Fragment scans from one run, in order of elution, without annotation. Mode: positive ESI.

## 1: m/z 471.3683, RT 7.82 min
471.3687 999 | 453.3396 180 | 454.3442 55 | 425.3477 54 | 383.3304 44 | 229.1594 33 | 469.3437 25 | 426.3519 22 | 435.3287 16 | 133.1023 13 | 121.1002 12 | 231.1754 12 | 407.3300 12 | 119.0858 12 | 161.1290 12 | 201.1634 11 | 107.0876 11 | 177.1282 10 | 230.1577 10 | 384.3374 10 | 113.0238 10 | 233.1545 9 | 145.1053 9 | 367.3006 9 | 426.3092 9 | 109.1007 8

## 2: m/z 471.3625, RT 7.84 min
471.3680 999 | 453.3396 329 | 454.3440 128 | 383.3351 124 | 425.3420 93 | 384.3371 43 | 426.3470 20 | 455.3468 19 | 367.2997 18 | 435.3278 18 | 133.1011 15 | 469.3581 15 | 229.1572 15 | 397.3416 14 | 259.2083 14 | 469.3285 13 | 137.1331 12 | 366.2929 11 | 147.1180 11 | 407.3371 10 | 423.3271 10 | 161.1340 10 | 177.1255 10 | 339.2686 9 | 227.1775 9 | 353.2829 9 | 203.1426 9 | 149.1323 9 | 215.1402 8 | 161.0972 8 | 173.1342 8 | 249.1532 8 | 123.1173 8 | 121.1006 8 | 365.3167 8 | 171.1193 8

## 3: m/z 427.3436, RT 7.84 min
427.3413 999 | 225.0760 198 | 179.0704 166 | 151.0761 160 | 125.0965 118 | 197.0810 107 | 207.0655 86 | 169.0857 38 | 107.0831 27 | 125.0580 23 | 161.0581 22 | 71.0496 22 | 95.0853 20 | 208.0661 19 | 180.0721 19 | 159.1200 18 | 126.0993 18 | 226.0814 18 | 119.0857 16 | 381.3506 15 | 165.0528 14 | 105.0683 14 | 109.0296 14 | 133.0641 14 | 152.0800 13 | 175.1161 13 | 127.0422 13 | 157.1015 13 | 107.0462 12 | 153.0925 12 | 145.1003 11

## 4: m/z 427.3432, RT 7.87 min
427.3421 999 | 151.0764 106 | 179.0707 91 | 225.0743 76 | 197.0800 49 | 125.0967 37 | 207.0665 25 | 135.0809 19 | 133.1012 13 | 125.0588 12 | 71.0488 10 | 152.0773 9 | 173.0975 9 | 133.0643 8 | 161.0640 8 | 163.1154 8 | 158.9662 8 | 425.3231 8 | 67.0543 7 | 271.2089 7 | 163.1514 7

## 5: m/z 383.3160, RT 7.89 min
383.3148 999 | 381.3321 225 | 129.0478 117 | 127.0320 73 | 111.0350 43 | 145.0389 41 | 363.3157 39 | 95.0066 25 | 364.3234 23 | 381.2730 22

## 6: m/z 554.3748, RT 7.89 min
554.3760 999 | 517.3312 56 | 551.3801 33 | 552.3802 20 | 495.3524 17 | 518.3323 16 | 551.6427 15 | 177.1119 15 | 72.0889 14 | 133.0879 13 | 327.1972 11

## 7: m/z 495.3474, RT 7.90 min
495.3481 999 | 477.3388 590 | 478.3367 180 | 493.3382 122 | 439.1939 84 | 95.0852 72 | 123.0805 56 | 492.3067 53 | 479.3466 52 | 153.0550 45

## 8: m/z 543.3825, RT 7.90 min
541.3748 999 | 543.3898 507 | 389.2567 361 | 447.2941 339 | 313.1971 277 | 149.0611 260 | 305.1697 249 | 505.3322 237 | 507.3451 217 | 371.2546 194 | 256.2635 191 | 540.3998 189 | 541.3042 184

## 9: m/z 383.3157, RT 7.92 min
383.3148 999 | 381.3304 130 | 363.3208 53 | 129.0492 45 | 111.0380 37 | 121.0995 27 | 145.0404 25 | 365.3052 20 | 95.0847 18

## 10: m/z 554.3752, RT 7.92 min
554.3760 999 | 551.3683 42 | 551.6425 40 | 133.0849 36 | 519.3468 23 | 552.3904 16 | 123.1164 15 | 119.0836 14 | 511.3328 14 | 518.3369 13

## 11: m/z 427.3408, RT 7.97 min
427.3416 999 | 381.3160 125 | 382.3194 40 | 273.2233 26 | 243.1739 17 | 425.3253 16 | 137.1338 13 | 135.1162 13 | 274.2239 12 | 149.1312 11 | 133.0998 11 | 211.1449 10 | 123.0815 9 | 409.3062 9 | 69.0720 9

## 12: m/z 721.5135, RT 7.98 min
721.5125 999 | 719.4663 107 | 718.4547 91 | 449.3012 24

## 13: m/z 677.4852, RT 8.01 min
677.4841 999 | 365.1378 513 | 337.1081 267 | 675.4597 205 | 366.1426 90 | 674.4017 67 | 338.1034 44 | 675.9264 36

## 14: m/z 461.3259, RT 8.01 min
461.3269 999 | 458.3579 139 | 422.3514 103 | 459.3585 90 | 293.1370 66 | 163.1495 28 | 440.3662 27 | 383.3155 27 | 109.1013 25 | 343.2237 24 | 459.2995 24 | 123.1161 23 | 423.3514 22 | 199.1507 21 | 161.1298 21 | 404.3426 19 | 119.0841 19 | 133.1011 18 | 194.1608 17 | 147.1187 17

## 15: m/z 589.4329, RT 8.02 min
589.4324 999 | 411.3632 18 | 587.4095 14 | 393.3562 12 | 207.1028 5

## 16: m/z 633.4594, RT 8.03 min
633.4589 999 | 631.4245 716 | 630.4094 50 | 335.2179 43 | 631.3181 41 | 205.1961 36 | 149.0600 36 | 133.0860 33

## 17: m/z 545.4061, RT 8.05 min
545.4062 999 | 543.3774 7

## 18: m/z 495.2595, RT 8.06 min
495.2584 999 | 439.1955 238 | 493.3423 186 | 440.1992 159 | 441.2101 129 | 463.3155 82 | 477.3324 81 | 383.1385 72 | 365.1998 59 | 430.3362 56 | 492.3411 53 | 429.3327 48 | 479.3433 48 | 311.1962 45 | 205.0276 43 | 393.1853 42 | 231.0573 41

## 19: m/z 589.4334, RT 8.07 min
589.4304 999 | 587.4198 226 | 587.2982 219 | 395.2004 138 | 586.2505 127 | 293.1326 91 | 337.2072 76 | 396.2106 74 | 531.2275 69 | 587.9062 62

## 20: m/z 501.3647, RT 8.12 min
501.3602 999 | 499.3603 102 | 498.3693 33 | 498.2797 25

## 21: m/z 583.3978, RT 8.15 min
583.3970 999 | 581.3995 15 | 365.1364 11 | 581.3514 11 | 581.3015 11 | 580.3551 7 | 580.3917 7 | 109.0994 7

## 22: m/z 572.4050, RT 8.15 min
569.4046 999 | 570.4119 524 | 505.3428 135 | 117.0903 96 | 175.1361 80 | 569.3259 60 | 331.2151 54 | 447.2946 54 | 572.4106 54 | 570.3249 41 | 337.1014 40 | 389.2523 40 | 445.2841 39 | 506.3510 38 | 313.1968 35 | 563.3874 32

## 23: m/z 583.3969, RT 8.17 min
583.3965 999 | 581.3877 17 | 558.0239 16 | 323.0800 8 | 261.1367 8 | 491.3132 8 | 580.3929 8 | 536.2812 7 | 580.8966 7

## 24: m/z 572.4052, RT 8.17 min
569.4070 999 | 570.4118 447 | 563.3888 72 | 313.1980 48 | 447.2926 41 | 505.3381 36 | 233.1751 32 | 387.2378 28 | 390.2534 28 | 365.1371 27 | 331.2127 27 | 175.1340 26 | 337.1027 26 | 572.3993 25 | 157.1012 23 | 389.2544 23 | 449.3070 21 | 309.0583 21

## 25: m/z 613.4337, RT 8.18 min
613.4328 999 | 611.4195 82 | 394.3547 37 | 610.3501 37 | 611.3669 36 | 393.3540 27 | 611.3191 22 | 610.4153 20 | 412.3695 17 | 133.1000 14 | 503.1676 13 | 443.3170 12 | 423.3317 12 | 199.1498 12

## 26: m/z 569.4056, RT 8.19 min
569.4071 999 | 567.3922 59 | 567.3149 38 | 117.0912 31 | 135.1188 13 | 563.3691 13 | 389.2575 13 | 226.9499 12 | 447.2942 11 | 109.1001 11 | 263.0531 11 | 309.0593 10

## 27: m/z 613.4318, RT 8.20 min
613.4318 999 | 610.3505 63 | 611.4180 55 | 351.1434 51 | 611.3250 27 | 609.9087 24 | 610.9077 16 | 317.1817 16 | 180.9893 15

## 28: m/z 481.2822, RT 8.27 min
479.2650 999 | 481.2794 340 | 423.2018 325 | 479.3519 151 | 367.1365 82 | 425.2233 73 | 421.3202 58 | 424.2079 58 | 349.1257 49 | 443.3061 49

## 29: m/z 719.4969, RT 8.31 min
719.4985 999 | 716.4675 621 | 716.9743 439 | 717.4793 298 | 337.1077 86 | 717.9725 78 | 694.4525 55 | 133.0850 45 | 694.9625 44 | 717.3545 33

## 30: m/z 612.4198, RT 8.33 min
612.4185 999 | 609.3470 129 | 610.3435 88 | 283.2631 76 | 317.1741 37 | 315.0966 30 | 269.1388 29 | 609.8508 25 | 610.4116 20 | 609.4477 17 | 259.0411 13 | 561.2386 11 | 610.0473 11 | 147.1154 11 | 275.0319 11

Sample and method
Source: Homo sapiens
Acquired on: maXis
Study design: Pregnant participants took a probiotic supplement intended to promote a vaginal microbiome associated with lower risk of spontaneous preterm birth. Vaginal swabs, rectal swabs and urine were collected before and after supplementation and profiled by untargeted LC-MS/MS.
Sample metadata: clinical group: pregnant; treatment: after probiotic supplement; method: C18 RP-UHPLC, positive, Bruker maXis Impact; material: rectal swab
Data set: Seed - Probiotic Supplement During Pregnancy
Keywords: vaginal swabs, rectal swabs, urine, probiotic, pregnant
